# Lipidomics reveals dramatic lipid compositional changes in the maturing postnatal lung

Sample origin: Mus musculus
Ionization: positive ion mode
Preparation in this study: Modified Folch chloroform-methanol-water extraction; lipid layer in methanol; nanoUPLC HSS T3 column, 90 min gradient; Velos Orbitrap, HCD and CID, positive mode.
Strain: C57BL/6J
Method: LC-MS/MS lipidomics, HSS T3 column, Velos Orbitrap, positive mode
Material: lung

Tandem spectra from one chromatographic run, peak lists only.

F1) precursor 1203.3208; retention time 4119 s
TOP, above 50% of base peak: m/z 340.9915,355.0252,429.0455,430.1331,431.0887,503.0956
HIGH, 20-50%: m/z 267.0375,281.0535,343.0177,356.1063,357.0612,504.0841,505.2161,1171.2131

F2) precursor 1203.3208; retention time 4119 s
TOP, above 50% of base peak: m/z 355.1482,429.0610,430.0638,503.0970,504.0575
HIGH, 20-50%: m/z 281.0040,282.0185,340.9202,356.0461
MID, 5-20%: m/z 324.9816,341.9644,577.0958,1170.2585,1186.3539

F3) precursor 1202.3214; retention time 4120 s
TOP, above 50% of base peak: m/z 280.9900,355.0320,429.0446,503.0692
HIGH, 20-50%: m/z 340.9604
MID, 5-20%: m/z 267.0646,295.1056,324.9144,326.9801,369.2134,415.1171,1168.6221,1169.3549,1185.2478

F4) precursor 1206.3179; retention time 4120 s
TOP, above 50% of base peak: m/z 340.9650,355.0591,356.1215,357.0121,429.0788,430.0940,431.0916,505.1018
HIGH, 20-50%: m/z 281.0583,342.0405,343.0046,504.1991,506.1413,1189.1858

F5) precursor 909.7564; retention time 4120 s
TOP, above 50% of base peak: m/z 892.7885
MID, 5-20%: m/z 561.5542,562.5551,611.6421,612.6393,638.5781,874.8553,891.6920,909.7690
LOW, below 5%: m/z 563.5254,588.4956,623.6117,624.5968,650.6201

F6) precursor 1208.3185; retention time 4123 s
TOP, above 50% of base peak: m/z 431.1765
HIGH, 20-50%: m/z 281.1050,283.0569,355.1384,356.1260,357.0558,358.1754,430.1253,432.1361,433.1437,505.1147,506.1931,507.2280,1175.2225

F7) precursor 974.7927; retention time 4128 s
TOP, above 50% of base peak: m/z 957.8251
HIGH, 20-50%: m/z 626.5818,627.5614,628.5786
MID, 5-20%: m/z 625.5444,629.5587,650.5671,651.5894,676.5488,677.5737,939.7944
LOW, below 5%: m/z 647.5699,649.5519,652.6414

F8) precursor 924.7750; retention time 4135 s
TOP, above 50% of base peak: m/z 907.7170
HIGH, 20-50%: m/z 577.4795,578.4960,579.4856
MID, 5-20%: m/z 576.5012,597.5015,601.5066,625.5309,626.5255,627.5396,645.5077,650.4705,669.5300,906.9454

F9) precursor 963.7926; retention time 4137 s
TOP, above 50% of base peak: m/z 602.5864,618.5526,945.8660,946.7919
HIGH, 20-50%: m/z 601.4833,617.6074,664.5109,666.4399,928.6969
MID, 5-20%: m/z 624.6318,626.5046,642.6487,647.5117,690.5671

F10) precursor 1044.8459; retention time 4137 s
TOP, above 50% of base peak: m/z 1026.9526
MID, 5-20%: m/z 575.5637,576.6798,625.6325,667.6103,699.6985,858.8654,950.9800,958.7260,968.7905,984.8597,986.6949,1008.5360,1027.9374

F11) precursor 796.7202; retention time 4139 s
TOP, above 50% of base peak: m/z 496.4231,497.4525,522.4800,523.4831,550.5281,551.5113,578.5471,579.5414
HIGH, 20-50%: m/z 495.4713,521.4748,524.4657,525.5012,779.7242
MID, 5-20%: m/z 549.5541

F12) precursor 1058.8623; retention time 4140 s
TOP, above 50% of base peak: m/z 357.1643,1040.8939
HIGH, 20-50%: m/z 264.2485,355.0922,358.0613,429.2649,430.1876,432.1577,578.2491,612.7447,640.8298,924.6726,1026.2626,1042.2419

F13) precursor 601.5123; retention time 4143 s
TOP, above 50% of base peak: m/z 265.1839,319.2067,601.5042
HIGH, 20-50%: m/z 263.1778,527.4464
MID, 5-20%: m/z 135.0372,163.0632,245.1601,247.1515,313.1980,314.2139,321.2169,339.2201,545.4318

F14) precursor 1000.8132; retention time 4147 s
TOP, above 50% of base peak: m/z 983.7766
HIGH, 20-50%: m/z 652.5701,653.5527
MID, 5-20%: m/z 650.5519,651.5590,700.5428,701.6725,703.6317,965.7408
LOW, below 5%: m/z 654.5474,677.6459,678.6121,679.5750,702.6761

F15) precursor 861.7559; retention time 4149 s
TOP, above 50% of base peak: m/z 843.7733,844.8019
HIGH, 20-50%: m/z 313.2350,531.5237,549.4753,551.4993,587.7156,605.5262,826.6974
MID, 5-20%: m/z 505.4714,523.4985,524.5246,525.5297,567.4476

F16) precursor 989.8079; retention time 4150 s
TOP, above 50% of base peak: m/z 954.7668,971.8365,972.8506
HIGH, 20-50%: m/z 626.6101,652.5385,716.5914
MID, 5-20%: m/z 625.6744,627.6191,641.6426,642.6284,644.6341,668.5662,690.5786,692.6180

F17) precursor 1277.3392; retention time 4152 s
TOP, above 50% of base peak: m/z 355.0019,429.0594,431.0941,503.1516
HIGH, 20-50%: m/z 280.9822,340.9844,356.0745,357.0439,429.9932,504.1509,505.1915
MID, 5-20%: m/z 282.0137,325.0365,342.0573

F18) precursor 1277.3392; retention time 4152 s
TOP, above 50% of base peak: m/z 355.0020,429.0579
HIGH, 20-50%: m/z 281.0000,341.0504,356.0837,430.0275,503.1022,504.1586
MID, 5-20%: m/z 267.0399,282.0013,341.9957,415.0905,577.0906,1244.1343

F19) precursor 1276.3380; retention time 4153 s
TOP, above 50% of base peak: m/z 355.0227,429.0315,503.0648
HIGH, 20-50%: m/z 281.0055,340.9520
MID, 5-20%: m/z 266.9956,324.9385,326.9442,369.1273,415.0791,577.0433,1243.2083
LOW, below 5%: m/z 1021.2468,1242.5123

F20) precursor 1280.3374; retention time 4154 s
TOP, above 50% of base peak: m/z 281.0573,355.0374,357.1256,429.0954,431.1871,505.2169
HIGH, 20-50%: m/z 327.1020,343.0575,356.1049,430.1028,432.2486,503.1660,504.1961,506.1708

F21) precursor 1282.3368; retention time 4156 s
TOP, above 50% of base peak: m/z 281.0815,283.0869,342.9985,355.0381,355.9954,357.0460,358.0935,430.1315,431.1316,432.1229,505.1453
HIGH, 20-50%: m/z 429.0262,433.0583,506.1862

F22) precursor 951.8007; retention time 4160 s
TOP, above 50% of base peak: m/z 934.7625
HIGH, 20-50%: m/z 652.5350
MID, 5-20%: m/z 602.5348,603.4952,604.4988,650.5459,651.5046,653.5225,654.5167,916.8726
LOW, below 5%: m/z 601.6520,649.5176,671.5204,933.7855

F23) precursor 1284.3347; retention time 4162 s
TOP, above 50% of base peak: m/z 281.0720,343.0168,343.9887,357.1100,358.0812,431.0464,432.3376,432.9960,506.0348,507.1134
HIGH, 20-50%: m/z 341.9549,356.2180,434.3806,504.9738

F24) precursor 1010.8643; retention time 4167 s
TOP, above 50% of base peak: m/z 665.6018,993.8496
HIGH, 20-50%: m/z 992.8645
MID, 5-20%: m/z 239.1998,327.3439,373.3605,637.6690,663.6513,677.4001,711.4641,754.7264,864.8175,950.8507,978.9297

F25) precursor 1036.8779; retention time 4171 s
TOP, above 50% of base peak: m/z 690.5941,691.6769,1004.8804,1018.8716
HIGH, 20-50%: m/z 297.0875,575.7294,639.8989,749.7946,756.3932,800.6508,899.0400,909.7460,925.9370,976.9592

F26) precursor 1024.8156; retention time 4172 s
TOP, above 50% of base peak: m/z 679.6153,1007.8237
MID, 5-20%: m/z 649.5471,651.5553,675.5916,677.5370,681.6044,703.5535,725.5686
LOW, below 5%: m/z 339.2294,678.9939,699.5432,727.5854,989.8698

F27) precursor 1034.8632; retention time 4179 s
TOP, above 50% of base peak: m/z 1017.6525
HIGH, 20-50%: m/z 355.0913,575.6843,752.6057,974.8921,1016.2968
MID, 5-20%: m/z 574.6949,629.7070,651.6156,653.6061,724.2772,840.3547,844.7288,896.9482

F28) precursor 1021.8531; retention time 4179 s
TOP, above 50% of base peak: m/z 1004.9503
HIGH, 20-50%: m/z 649.4722,675.6861,677.6476,945.9225,987.8965,1005.8784
MID, 5-20%: m/z 625.8995,651.8405,680.6172,909.7720,962.9501,966.0565,971.8444

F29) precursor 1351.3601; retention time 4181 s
TOP, above 50% of base peak: m/z 355.0901,429.0123,430.1002
HIGH, 20-50%: m/z 281.0297,325.0183,340.9061,356.1140,357.0474,431.0693,503.1425,504.1668,1319.1638
MID, 5-20%: m/z 341.9608,505.1202

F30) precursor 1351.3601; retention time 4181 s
TOP, above 50% of base peak: m/z 355.0705,429.0731
HIGH, 20-50%: m/z 281.0256,340.9695,356.0781,430.1448,503.0999,504.1108
MID, 5-20%: m/z 325.0656,326.0660,342.0082,415.0722,577.1998,1318.2827
